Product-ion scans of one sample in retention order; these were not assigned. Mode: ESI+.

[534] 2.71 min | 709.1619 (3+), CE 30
strong (>30%): 147.101 159.137 177.111 189.147 191.127 203.164 205.143
medium (5-30%): 161.117 169.858 173.117 173.151 175.095 175.132 178.115 192.130 217.177 219.161 221.137 235.153 236.155 248.179 249.169 263.183 271.532 279.180 293.195 295.824 307.209 351.238 436.740 509.035 648.417 1201.793 1724.921 1766.100 1856.066

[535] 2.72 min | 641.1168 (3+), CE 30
strong (>30%): 133.086 145.122 147.101 159.137 177.112 191.127
medium (5-30%): 134.089 161.116 173.117 175.132 189.148 203.164 205.143 217.179 221.138 235.153 249.169 337.223 1631.005
weak (<5%): 145.085 175.096 178.115 189.111 219.158 238.165 251.149 271.193 279.181 293.195 316.946 319.203 323.204 381.249 396.717 926.941 987.295

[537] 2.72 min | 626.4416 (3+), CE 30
strong (>30%): 133.086 145.122 147.101 177.112 191.127
medium (5-30%): 129.090 131.069 131.106 134.089 159.137 161.117 189.148 203.164 205.143 221.137 235.153 249.168
weak (<5%): 143.106 145.085 173.117 174.363 175.095 175.132 189.112 192.130 215.046 217.179 258.002 276.332 279.180 293.194 295.209 296.711 323.204 359.064 1511.108

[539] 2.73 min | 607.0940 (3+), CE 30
strong (>30%): 133.086 145.122 147.101 177.112 191.127
medium (5-30%): 129.090 131.106 134.088 159.137 161.116 173.116 175.095 189.147 203.164 205.142 235.153 249.169 283.176 441.585 1766.021
weak (<5%): 131.070 145.085 148.104 149.116 175.132 189.112 189.165 219.158 221.137 223.154 272.089 293.195 319.247 337.223 360.364 381.249

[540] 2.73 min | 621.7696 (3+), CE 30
strong (>30%): 133.086 145.122 147.101 177.112
medium (5-30%): 129.091 131.106 134.089 159.138 161.117 173.117 175.132 189.148 191.127 203.164 205.142 214.590 219.158 221.137 235.153 279.181 742.163 826.277 1357.305
weak (<5%): 131.070 143.106 173.152 187.133 217.180 307.207 345.247 393.982 421.198 441.268 495.594 571.826 640.811

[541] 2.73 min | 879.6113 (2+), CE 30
strong (>30%): 133.086 145.122 147.101 159.138 177.112
medium (5-30%): 129.090 131.106 143.106 161.116 173.116 175.133 177.960 187.133 189.148 191.127 203.164 205.143 235.153 249.169 275.752 401.214 405.284 582.595 656.285 900.307 983.494 1283.624
weak (<5%): 121.005 126.161 127.520 131.069 131.115 134.088 145.086 208.229

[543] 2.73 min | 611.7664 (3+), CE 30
strong (>30%): 133.086 145.122 147.101 177.112 191.127
medium (5-30%): 129.090 131.070 131.106 134.088 159.137 161.116 175.132 189.147 203.164 205.142 235.153 249.169 395.264 1087.117
weak (<5%): 143.106 173.116 175.095 178.114 187.133 217.179 219.158 221.137 293.195 297.190 365.568 608.815 634.034 819.227 819.363 1038.199 1086.200

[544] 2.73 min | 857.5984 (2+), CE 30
strong (>30%): 133.086 145.122 147.101 159.137 177.111
medium (5-30%): 129.091 131.106 141.961 145.085 161.116 173.154 175.132 189.148 191.127 203.163 205.142 230.129 345.552 404.090 425.587 486.128 556.298 1463.729 1559.707
weak (<5%): 134.090 140.254

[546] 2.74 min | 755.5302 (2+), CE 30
strong (>30%): 133.086 145.122 147.101 159.137
medium (5-30%): 115.111 117.091 129.091 131.070 131.107 161.117 177.112 189.149 191.127 203.164 205.144 235.153
weak (<5%): 173.116 218.209 440.916 785.547

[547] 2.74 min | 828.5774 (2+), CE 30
strong (>30%): 133.086 145.122 147.101 159.137 177.112
medium (5-30%): 117.090 129.090 129.390 131.106 145.089 161.117 189.112 189.145 191.127 203.164 205.142 235.151 292.304 354.473 433.375 482.363 483.899 493.747
weak (<5%): 115.111 119.427

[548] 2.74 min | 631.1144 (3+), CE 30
strong (>30%): 133.086 145.122 147.101 159.137 177.112 191.127
medium (5-30%): 131.069 131.106 143.106 145.085 148.104 161.116 175.095 175.133 189.148 203.164 205.142 221.137 235.153 249.169
weak (<5%): 134.089 146.125 160.141 173.117 173.153 192.131 217.179 219.158 241.172 263.185 279.178 293.195 297.190 337.220 682.899 695.334

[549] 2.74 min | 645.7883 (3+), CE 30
strong (>30%): 133.086 145.122 147.101 159.137 177.112 191.127
medium (5-30%): 145.085 161.116 173.117 175.132 189.148 203.164 205.143 217.179 219.157 221.137 235.153 249.169 293.196 876.381
weak (<5%): 134.089 135.699 143.106 169.560 175.096 187.131 192.130 206.150 390.552 408.202

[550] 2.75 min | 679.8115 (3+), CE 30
strong (>30%): 145.122 147.101 159.137 177.111 191.127 203.164 205.143
medium (5-30%): 143.959 145.084 146.125 149.117 161.116 170.940 173.117 175.096 175.132 189.111 189.147 220.147 221.174 235.152 249.169 279.177 293.197 337.222 544.365 696.567 724.278 859.084 1353.993 1645.145

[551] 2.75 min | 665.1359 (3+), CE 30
strong (>30%): 145.122 147.101 159.137 177.112 191.128 203.164 205.142
medium (5-30%): 143.107 145.085 148.104 150.847 161.116 164.290 173.117 173.154 175.095 175.133 189.147 197.984 199.105 219.158 221.139 235.153 249.169 258.010 263.185 287.626 287.654 293.195 337.223 421.687 676.523 739.495 1153.624 1455.215 1972.912

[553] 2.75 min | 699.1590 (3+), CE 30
strong (>30%): 145.122 147.101 159.137 177.112 189.147 191.127 203.163 205.142
medium (5-30%): 145.085 161.116 169.115 173.116 173.152 175.132 178.115 189.111 189.440 190.418 204.133 217.178 235.153 249.169 293.195 298.101 305.366 464.779 481.975 635.109 696.442 733.741 945.715 1908.441

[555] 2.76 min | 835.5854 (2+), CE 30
strong (>30%): 133.086 145.122 147.101 159.137 177.112 191.127
medium (5-30%): 117.090 129.090 131.069 131.106 143.107 161.116 173.116 189.147 193.919 203.164 205.143 221.138 235.153 249.169 275.826 337.219 345.436 429.121 491.307 993.750 1294.997 1403.012
weak (<5%): 115.075 134.088 149.808 173.153

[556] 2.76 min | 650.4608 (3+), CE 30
strong (>30%): 145.122 147.101 159.137 177.112 191.127 203.164 205.142
medium (5-30%): 134.089 145.085 148.104 160.140 161.116 173.116 175.096 175.132 189.147 192.130 206.147 219.159 221.137 235.153 244.340 249.168 254.115 271.696 279.180 307.584 309.225 381.246 417.445 454.383 520.881 1086.298 1127.839 1441.818 1554.404

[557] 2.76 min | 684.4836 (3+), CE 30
strong (>30%): 145.122 147.101 159.137 177.112 191.126 205.142
medium (5-30%): 143.106 143.789 144.013 145.085 148.105 161.116 173.117 175.133 189.147 192.130 203.163 221.137 232.390 235.152 249.168 263.185 279.179 381.243 395.257 405.547 438.712 626.220 857.430 947.539 990.793

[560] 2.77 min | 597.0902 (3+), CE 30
strong (>30%): 133.086 145.122 147.101 159.137 177.112 191.126
medium (5-30%): 129.091 131.106 145.085 161.116 173.117 173.153 175.132 189.148 203.164 205.143 214.962 220.147 226.727 235.153 249.169 323.204 355.232 555.073 748.297 785.732 816.190
weak (<5%): 135.403 148.594 156.349 175.096 217.180

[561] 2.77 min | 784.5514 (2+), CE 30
strong (>30%): 133.086 145.122 147.100 159.138 177.111 191.127
medium (5-30%): 114.026 115.111 117.090 129.090 131.070 131.106 143.106 157.586 161.116 173.118 189.147 203.164 205.142 221.136 593.288 1563.523
weak (<5%): 117.103 125.404

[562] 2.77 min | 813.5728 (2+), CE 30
strong (>30%): 133.086 145.122 147.101 159.137 177.112
medium (5-30%): 115.111 117.090 129.091 131.106 132.109 134.088 151.526 161.116 189.148 191.126 193.424 203.164 205.143 215.615 223.050 225.446 229.143 235.155 567.891

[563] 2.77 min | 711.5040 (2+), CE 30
strong (>30%): 103.075 133.086 145.122 147.102 159.137
medium (5-30%): 101.060 101.096 115.111 117.091 129.091 131.107 143.106 161.117 173.116 175.132 177.111 189.148 191.128 203.164 205.142 217.177 279.179 482.644 722.359 1249.013 1312.744 1416.514
weak (<5%): 99.080 101.728 131.070 238.895 298.584 420.168 1051.796 1156.971 1233.994

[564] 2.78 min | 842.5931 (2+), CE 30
strong (>30%): 133.086 145.122 147.101 159.138
medium (5-30%): 117.090 129.090 131.106 145.084 152.467 159.149 161.116 175.131 177.112 189.148 191.127 203.164 205.142 215.233 219.011 235.151 272.093 351.232 474.723 500.204 512.208 556.962 1360.913 1434.482

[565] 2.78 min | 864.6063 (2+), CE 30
strong (>30%): 133.085 145.122 147.101 159.137
medium (5-30%): 129.090 131.106 134.088 143.564 145.085 154.805 160.324 161.117 173.117 173.152 177.112 189.148 191.127 203.164 205.142 217.178 235.154 244.873 249.065 272.212 275.223 325.619 331.160 415.741 445.252 513.331 550.234 1255.101 1307.151 1651.305
weak (<5%): 124.980

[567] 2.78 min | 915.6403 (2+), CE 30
strong (>30%): 133.086 145.122 147.102 159.137 177.112 191.127
medium (5-30%): 129.090 131.106 134.088 161.116 174.035 189.147 203.164 205.143 235.152 262.083 269.803 295.743 296.325 364.034 530.630 602.018 1713.762

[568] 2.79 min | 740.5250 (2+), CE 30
strong (>30%): 103.075 133.086 145.122 147.101 159.138
medium (5-30%): 115.112 117.091 129.091 131.071 131.107 145.085 161.116 177.111 189.149 191.128 203.165 205.144 219.160 238.748 249.170 287.887 402.873 577.206 660.418 855.220 963.393 1025.737
weak (<5%): 115.076 144.007 150.231 230.389 239.148 441.770

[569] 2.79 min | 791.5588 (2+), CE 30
strong (>30%): 133.085 145.122 147.101 159.138 177.112 191.128
medium (5-30%): 115.075 115.111 117.090 129.091 131.106 143.105 161.117 173.118 173.154 174.086 175.132 187.133 189.148 203.164 205.143 217.180 219.158 221.138 235.153 239.151 245.964 279.182 293.198 342.904 856.049 1070.150 1090.628 1214.915 1306.522 1488.520

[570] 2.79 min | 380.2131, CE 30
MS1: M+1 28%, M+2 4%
strong (>30%): 102.128
medium (5-30%): 279.093
weak (<5%): 60.081 88.112

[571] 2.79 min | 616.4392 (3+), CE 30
strong (>30%): 133.085 145.122 147.102 159.138 175.132 177.112 191.127
medium (5-30%): 129.090 131.070 131.107 161.116 173.117 173.153 175.097 189.148 203.164 205.144 217.179 219.158 221.137 233.175 235.154 249.168 263.185 265.266 291.216
weak (<5%): 134.090 157.121 159.774 163.949 260.081

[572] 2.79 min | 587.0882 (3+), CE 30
strong (>30%): 133.086 145.122 147.101 159.138 177.112 191.127 203.163
medium (5-30%): 129.090 131.069 131.106 143.106 145.085 161.116 173.117 175.133 189.148 205.142 217.179 235.153 249.168 263.182 279.178 293.199 337.220 604.585 864.811 955.084
weak (<5%): 127.075 134.089 173.153 189.111 203.029 219.157 237.900 348.279

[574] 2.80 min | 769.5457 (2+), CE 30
strong (>30%): 131.107 133.086 145.122 147.101 159.138 203.164
medium (5-30%): 115.075 117.091 127.075 129.091 143.926 161.117 173.118 177.112 189.149 191.109 191.128 205.144 217.180 235.153 251.240 271.689 440.864 1089.290

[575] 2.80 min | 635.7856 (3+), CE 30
strong (>30%): 133.086 147.102 159.137 177.112 191.127
medium (5-30%): 131.070 131.106 145.122 161.117 173.117 189.112 189.148 192.131 203.164 205.143 219.158 221.140 235.153 249.168 412.294 460.644 497.336 1089.360 1217.350 1701.819
weak (<5%): 134.089 145.084 160.139 163.481 173.152 175.096 246.548

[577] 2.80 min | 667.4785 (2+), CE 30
strong (>30%): 101.060 101.096 103.075 133.086 145.122 147.101 159.138 191.128
medium (5-30%): 92.010 99.080 101.090 109.066 115.111 116.175 117.091 129.091 129.190 131.107 161.117 166.027 177.112 189.148 192.927 203.164 205.143 215.745 219.158 271.909 351.841 484.337 498.928 687.416 771.773 869.911 934.331 1073.294

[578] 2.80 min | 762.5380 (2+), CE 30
strong (>30%): 133.086 145.122 147.101 159.137
medium (5-30%): 115.112 117.091 129.091 131.106 157.654 177.112 189.147 191.127 203.165 205.143 217.180 235.153 501.998 516.018 604.640
weak (<5%): 114.109 144.207 173.781 272.097 354.161 370.507 439.480

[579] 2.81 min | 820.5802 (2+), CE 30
strong (>30%): 133.086 145.122 147.101 159.137 191.126
medium (5-30%): 115.111 117.090 121.524 129.090 131.070 131.105 143.106 157.706 161.116 175.132 177.111 189.148 203.164 205.142 217.179 290.464 325.523 376.391 386.135 696.434 859.052

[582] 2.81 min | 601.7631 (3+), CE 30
strong (>30%): 133.086 145.122 147.101 159.137 177.112 191.127
medium (5-30%): 129.090 131.070 131.106 134.089 143.106 161.116 171.137 173.117 173.153 175.095 175.132 189.148 203.164 205.142 219.158 235.152 249.168 378.284 631.889 1508.821
weak (<5%): 127.075 136.827 145.086 148.104 173.915 182.680 213.656 238.539 278.413

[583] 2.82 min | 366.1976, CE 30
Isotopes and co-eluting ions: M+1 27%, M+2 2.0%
strong (>30%): 88.112 279.093

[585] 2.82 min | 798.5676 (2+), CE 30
strong (>30%): 133.086 145.122 147.101 159.137 203.163
medium (5-30%): 115.111 117.090 125.056 125.128 127.139 129.090 131.106 143.106 161.117 177.112 189.148 191.127 205.143 214.763 219.157 219.330 441.233 491.060 645.425 652.997

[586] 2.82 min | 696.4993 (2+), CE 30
strong (>30%): 101.096 103.075 133.086 145.122 147.101 159.137 203.164
medium (5-30%): 101.060 107.628 107.918 115.112 117.091 129.091 131.107 161.117 175.132 177.112 189.148 191.128 205.143 249.169 279.179 681.473

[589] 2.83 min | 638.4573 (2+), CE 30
strong (>30%): 89.059 103.075 133.086
medium (5-30%): 92.007 92.013 101.060 101.096 103.052 115.111 117.091 131.107 145.121 147.101 159.137 161.117 177.112 191.128 203.164 205.144 217.179 235.153
weak (<5%): 117.053 143.107 177.763 189.147 213.242 322.685 333.645 469.996 484.155 491.536 509.689 580.535 694.757 821.745 1086.130

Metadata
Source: Mus musculus
Acquired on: Thermo Q Exactive Orbitrap
Dose: 100 uM
Genotype: Bckdha knockout
Time: 96 h
Strain: 3T3-L1
Treatment: iso-FA 16:0[D7] tracer
Cobalamin: 500 nM
Material: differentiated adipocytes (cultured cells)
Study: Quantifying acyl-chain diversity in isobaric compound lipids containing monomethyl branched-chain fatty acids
